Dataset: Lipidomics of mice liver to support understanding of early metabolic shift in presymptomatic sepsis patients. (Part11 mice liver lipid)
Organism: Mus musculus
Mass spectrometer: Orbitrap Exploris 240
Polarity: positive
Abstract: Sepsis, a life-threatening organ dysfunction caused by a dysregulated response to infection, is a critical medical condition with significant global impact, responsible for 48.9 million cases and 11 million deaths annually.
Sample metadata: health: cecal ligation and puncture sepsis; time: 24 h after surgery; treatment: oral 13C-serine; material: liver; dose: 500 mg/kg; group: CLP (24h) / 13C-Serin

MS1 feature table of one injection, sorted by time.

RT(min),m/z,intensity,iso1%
8.30,918.607,3.0e5,57
8.30,910.218,1.5e5,81
8.31,506.493,5.6e5,39
8.32,597.593,3.1e5,-
8.32,525.507,2.9e5,27
8.32,700.234,2.9e5,59
8.36,792.591,5.0e5,-
8.38,814.563,1.8e5,46
8.39,793.597,2.5e5,-
8.40,800.520,2.4e5,51
8.41,818.564,3.2e5,52
8.41,848.472,2.1e5,43
8.41,838.560,1.5e5,55
8.42,792.553,4.4e5,59
8.42,638.270,1.7e5,53
8.42,627.439,1.2e5,-
8.44,764.521,9.7e5,45
8.44,826.490,2.1e5,55
8.44,780.490,1.3e5,-
8.45,283.206,7.2e5,-
8.45,786.503,2.6e5,-
8.46,426.809,1.2e5,58
8.48,598.522,1.6e5,42
8.48,284.209,1.6e5,-
8.49,774.544,8.0e5,53
8.49,584.504,4.2e5,43
8.50,561.428,1.5e5,43
8.51,577.402,1.3e5,54
8.52,612.535,6.6e5,45
8.52,596.169,1.3e5,55
8.54,823.604,3.9e5,-
8.54,590.478,1.5e5,40
8.54,804.552,1.4e5,46
8.57,822.601,6.6e5,-
8.57,824.607,1.3e5,-
8.58,282.905,3.2e5,-
8.59,779.615,1.5e5,57
8.62,742.575,1.9e5,50
8.63,564.454,1.3e5,49
8.64,751.547,1.6e5,-
8.65,954.153,1.7e5,92
8.66,288.922,2.8e5,-
8.67,750.544,3.2e5,-
8.67,788.520,2.3e5,53
8.67,856.583,1.3e5,57
8.68,214.918,2.4e5,-
8.69,754.539,2.2e5,55
8.69,700.234,2.1e5,61
8.70,350.892,2.4e5,-
8.74,418.880,1.2e5,-
8.75,711.566,1.7e5,45
8.76,848.514,1.2e5,-
8.77,794.566,3.3e5,-
8.85,220.935,1.4e5,-
8.87,760.462,1.3e5,-
8.88,706.541,3.7e5,54
8.89,581.454,3.1e5,30
8.89,711.495,3.0e5,-
8.89,523.451,1.5e5,34
8.89,610.184,1.2e5,-
8.90,727.471,3.5e5,42
8.90,1104.169,2.6e5,-
8.90,361.366,1.8e5,-
8.90,258.098,1.7e5,-
8.92,1107.169,2.1e5,-
8.93,820.622,7.3e5,65
8.94,746.509,4.0e5,-
8.95,832.582,6.8e5,-
8.96,1305.370,9.6e5,93
8.96,991.567,8.0e5,-
8.96,893.657,6.2e5,-
8.96,892.653,5.9e5,-
8.96,501.756,4.9e5,-
8.96,976.526,4.6e5,-
8.97,925.576,1.2e6,-
8.97,887.569,8.7e5,-
8.97,1270.372,8.2e5,-
8.97,993.569,7.2e5,-
8.97,920.561,7.2e5,-
8.97,1019.560,5.9e5,-
8.97,1068.542,3.1e5,-
8.98,986.540,1.0e6,58
8.98,903.573,6.6e5,-
8.98,1304.364,6.4e5,149
8.98,208.898,4.1e5,-
8.99,875.564,9.5e5,46
8.99,1313.356,7.3e5,-
8.99,954.550,6.3e5,-
8.99,1321.374,5.1e5,-
8.99,227.448,4.3e5,-
8.99,935.540,4.2e5,-
9.00,1296.375,1.1e6,133
9.00,1270.872,1.0e6,128
9.00,941.559,8.4e5,-
9.00,227.450,5.8e5,-
9.00,208.904,5.6e5,-
9.00,992.563,5.3e5,-
9.00,208.647,5.2e5,-
9.00,890.081,4.3e5,-
9.01,888.070,1.2e6,72
9.01,208.653,1.2e6,-
9.01,1262.383,1.1e6,129
9.01,914.542,8.7e5,57
9.01,1273.378,8.7e5,150
9.01,1264.394,8.7e5,-
9.01,921.563,7.8e5,71
9.03,1320.875,6.4e5,-
9.04,806.569,1.1e6,63
9.04,1018.556,7.7e5,-
9.04,808.584,7.0e5,-
9.04,883.054,5.3e5,-
9.04,1311.864,4.7e5,-
9.05,300.145,5.2e5,-
9.05,955.553,4.9e5,-
9.05,902.572,4.4e5,-
9.05,942.563,3.4e5,-
9.05,437.781,3.4e5,-
9.06,792.554,8.9e5,43
9.06,768.553,7.1e5,-
9.06,769.556,5.7e5,-
9.06,743.542,4.5e5,-
9.07,772.526,7.5e5,43
9.08,882.599,6.0e5,-
9.08,863.624,5.0e5,-
9.09,371.240,4.7e5,-
9.09,824.539,3.1e5,-
9.09,840.573,3.1e5,-
9.09,468.389,2.3e5,-
9.11,924.269,1.8e5,-
9.11,770.561,1.5e5,-
9.12,236.168,1.6e5,-
9.13,790.537,2.3e5,58
9.13,841.578,1.8e5,-
9.13,543.340,1.6e5,-
9.15,770.605,5.4e5,48
9.15,338.342,1.2e5,-
9.16,572.437,1.6e5,-
9.16,781.555,1.4e5,-
9.16,297.083,1.4e5,-
9.17,490.426,6.8e5,33
9.17,518.457,4.9e5,42
9.17,546.488,4.4e5,45
9.17,473.399,3.0e5,41
9.17,716.521,1.3e5,-
9.18,532.473,2.5e5,37
9.21,214.918,2.6e5,-
9.24,581.455,3.0e5,41
9.24,523.451,1.4e5,-
9.27,288.922,3.0e5,-
9.27,1216.752,2.0e5,-
9.27,1222.848,1.4e5,97
9.28,1194.817,3.0e5,80
9.28,220.935,1.3e5,-
9.31,1215.747,3.1e5,-
9.33,776.560,1.9e5,-
9.34,703.216,1.3e5,-
9.34,387.215,1.3e5,-
9.35,792.554,9.0e5,54
9.35,1042.484,2.5e5,-
9.35,833.586,1.8e5,-
9.35,716.436,1.5e5,-
9.35,223.064,1.5e5,-
9.35,928.495,1.3e5,-
9.37,556.442,2.2e5,-
9.37,701.529,2.2e5,-
9.38,726.539,2.2e5,-
9.39,981.517,2.6e5,-
9.39,704.514,1.2e5,-
9.40,780.561,5.3e5,-
9.40,711.576,4.5e5,-
9.40,814.053,4.4e5,-
9.40,1185.351,3.2e5,-
9.40,868.545,2.7e5,-
9.40,245.100,1.8e5,-
9.40,995.524,1.7e5,-
9.40,644.495,1.6e5,-
9.41,761.496,9.9e5,-
9.41,840.526,5.9e5,-
9.41,389.397,3.9e5,-
9.41,700.527,3.7e5,-
9.41,815.560,3.4e5,75
9.41,822.598,3.3e5,68
9.41,1448.074,2.3e5,-
9.41,616.464,1.9e5,-
9.42,730.539,1.0e6,60
9.42,798.599,9.0e5,66
9.42,818.639,5.5e5,-
9.42,919.555,4.5e5,-
9.42,724.587,3.4e5,-
9.42,848.047,2.9e5,-
9.42,828.556,2.9e5,-
9.42,804.622,2.3e5,-
9.42,258.098,1.9e5,-
9.43,912.527,7.8e5,61
9.43,704.474,7.2e5,29
9.43,944.539,7.1e5,52
9.43,771.575,7.0e5,120
9.43,867.542,5.0e5,-
9.43,829.558,4.6e5,-
9.43,896.498,3.9e5,-
9.43,757.621,2.2e5,-
9.43,228.105,2.2e5,-
9.44,850.556,1.3e6,64
9.44,710.573,7.5e5,-
9.44,813.551,4.9e5,53
9.44,1185.856,4.2e5,130
9.44,980.514,4.0e5,-
9.44,1162.860,3.1e5,-
9.44,464.748,2.7e5,-
9.44,274.274,2.2e5,-
9.44,1194.344,2.1e5,-
9.44,614.484,1.6e5,-
9.45,779.558,9.6e5,121
9.45,785.579,7.6e5,-
9.45,399.770,6.4e5,66
9.45,841.528,4.2e5,61
9.45,1159.349,3.6e5,98
9.45,282.905,3.5e5,-
9.45,902.514,3.3e5,-
9.45,834.512,3.3e5,-
9.45,833.673,3.2e5,-
9.45,974.498,2.9e5,74
9.45,847.545,2.9e5,-
9.45,866.526,2.2e5,-
9.45,1151.364,2.2e5,182
9.45,764.529,1.9e5,-
9.45,742.541,1.7e5,-
9.46,880.533,4.7e5,71
9.46,819.639,3.3e5,-
9.46,861.524,1.9e5,-
9.46,239.149,1.7e5,-
9.46,956.280,1.6e5,-
9.47,820.586,7.2e5,-
9.47,823.276,5.4e5,-
9.47,468.389,2.7e5,-
9.47,994.525,2.1e5,-
9.47,540.447,1.9e5,-
9.47,232.928,1.8e5,-
9.49,331.248,2.1e5,-
9.49,914.531,2.0e5,-
9.49,874.343,1.9e5,-
9.49,1042.483,1.5e5,-
9.49,859.304,1.4e5,-
9.49,778.914,1.4e5,-
9.50,846.310,6.2e5,-
9.50,847.310,5.9e5,63
9.50,614.179,1.3e5,-
9.50,408.368,1.2e5,-
9.51,822.278,1.1e6,-
9.51,926.253,4.1e5,65
9.51,824.275,2.2e5,-
9.51,344.228,1.6e5,-
9.51,984.310,1.5e5,-
9.51,628.194,1.3e5,-
9.52,896.184,7.2e5,62
9.52,690.263,3.3e5,39
9.52,902.504,2.0e5,69
9.52,350.254,1.9e5,-
9.52,875.344,1.6e5,-
9.52,463.131,1.3e5,-
9.52,702.213,1.2e5,-
9.52,527.435,1.2e5,-
9.53,894.185,9.5e5,-
9.53,848.515,1.3e5,-
9.55,922.216,3.0e5,63
9.55,783.638,2.7e5,-
9.55,752.560,2.3e5,54
9.55,954.281,1.9e5,-
9.57,596.573,5.3e5,-
9.57,236.168,2.2e5,-
9.57,584.475,1.2e5,-
9.58,388.254,1.7e5,-
9.58,560.530,1.6e5,-
9.59,597.595,6.9e5,53
9.61,1320.079,3.0e5,115
9.63,832.504,3.4e5,-
9.64,807.573,5.6e5,-
9.65,892.542,4.3e5,-
9.65,994.557,4.2e5,-
9.65,795.603,3.6e5,-
9.66,900.570,1.1e6,50
9.66,797.084,4.1e5,-
9.67,830.502,1.2e6,-
9.67,424.778,1.1e6,58
9.67,1260.876,7.1e5,64
9.67,806.570,7.0e5,-
9.67,890.541,5.9e5,-
9.67,962.538,4.9e5,-
9.67,526.432,4.0e5,-
9.68,202.653,1.2e6,-
9.68,1225.848,9.4e5,80
9.68,830.579,7.6e5,-
9.68,1237.345,6.9e5,-
9.68,202.904,6.9e5,-
9.68,1216.824,5.5e5,128
9.68,868.653,4.6e5,-
9.69,1226.884,8.0e5,104
9.69,768.554,7.7e5,-
9.69,866.644,7.4e5,-
9.69,832.044,7.1e5,-
9.69,1235.376,6.0e5,-
9.69,202.898,4.8e5,-
9.69,918.560,4.1e5,-
9.69,1217.856,4.0e5,-
9.69,812.021,3.9e5,-
9.70,816.541,9.7e5,-
9.70,821.550,9.1e5,-
9.70,883.688,7.6e5,-
9.70,898.490,6.7e5,-
9.70,1261.379,6.6e5,-
9.70,813.558,5.3e5,-
9.70,227.449,4.9e5,-
9.70,651.532,4.2e5,-
9.70,1260.369,4.1e5,-
9.72,1229.354,8.1e5,-
9.72,824.555,7.4e5,-
9.72,876.505,7.1e5,-
9.72,831.505,7.0e5,-
9.72,1225.346,6.7e5,-
9.72,836.514,6.2e5,-
9.72,202.647,4.9e5,-
9.74,865.641,1.2e6,-
9.74,829.576,1.1e6,104
9.74,1226.870,6.3e5,-
9.74,963.541,4.0e5,-
9.75,807.573,4.9e5,-
9.76,917.556,7.2e5,-
9.76,994.559,4.6e5,68
9.76,735.574,2.7e5,-
9.77,834.219,1.2e6,-
9.77,836.218,7.5e5,56
9.77,837.523,4.0e5,-
9.77,236.168,2.7e5,-
9.78,702.544,4.4e5,-
9.78,926.267,2.7e5,-
9.78,274.274,2.3e5,-
9.78,223.064,1.7e5,-
9.79,966.560,7.3e5,-
9.79,468.389,1.9e5,-
9.80,962.539,5.0e5,-
9.80,874.571,4.3e5,86
9.80,936.231,4.2e5,-
9.80,960.456,1.8e5,-
9.80,225.131,1.6e5,-
9.81,835.221,8.4e5,-
9.81,950.247,2.8e5,-
9.81,387.214,1.2e5,-
9.82,922.217,7.9e5,77
9.82,371.240,5.5e5,-
9.82,300.144,4.7e5,-
9.82,915.118,1.5e5,-
9.82,832.505,1.5e5,-
9.82,212.143,1.4e5,-
9.83,937.236,2.5e5,91
9.83,258.098,2.2e5,-
9.83,739.546,1.4e5,-
9.83,1030.529,1.3e5,-
9.83,394.316,1.3e5,-
9.83,540.447,1.2e5,-
9.84,245.100,1.5e5,-
9.84,1024.509,1.5e5,-
9.84,628.194,1.4e5,-
9.86,1044.202,1.3e5,-
9.87,232.928,1.4e5,-
9.89,214.918,2.4e5,-
9.89,1045.204,1.3e5,-
9.89,424.363,1.3e5,-
9.89,587.464,1.3e5,-
9.91,288.922,2.4e5,-
9.93,350.893,2.2e5,-
9.94,282.905,2.7e5,-
9.97,556.441,1.5e5,-
9.98,701.409,2.2e5,-
9.98,350.254,1.7e5,-
9.98,514.395,1.2e5,-
9.99,722.528,4.9e5,48
9.99,862.632,3.5e5,-
10.00,720.542,2.0e5,-
10.00,785.588,2.0e5,-
10.01,733.620,3.7e5,-
10.01,734.623,3.0e5,-
10.01,842.584,2.7e5,-
10.02,943.564,7.5e5,-
10.03,866.542,1.1e6,-
10.03,849.620,1.0e6,33
10.03,874.570,6.4e5,-
10.03,848.559,4.8e5,-
10.03,784.585,2.8e5,-
10.04,1226.880,6.4e5,-
10.04,477.756,5.7e5,-
10.05,872.559,6.9e5,-
10.05,738.551,5.6e5,-
10.05,1000.514,4.2e5,-
10.05,528.411,2.9e5,-
10.06,1198.373,1.2e6,-
10.06,1232.364,9.2e5,-
10.06,1233.870,7.8e5,-
10.06,958.532,4.9e5,-
10.06,842.082,4.7e5,-
10.07,938.539,1.2e6,-
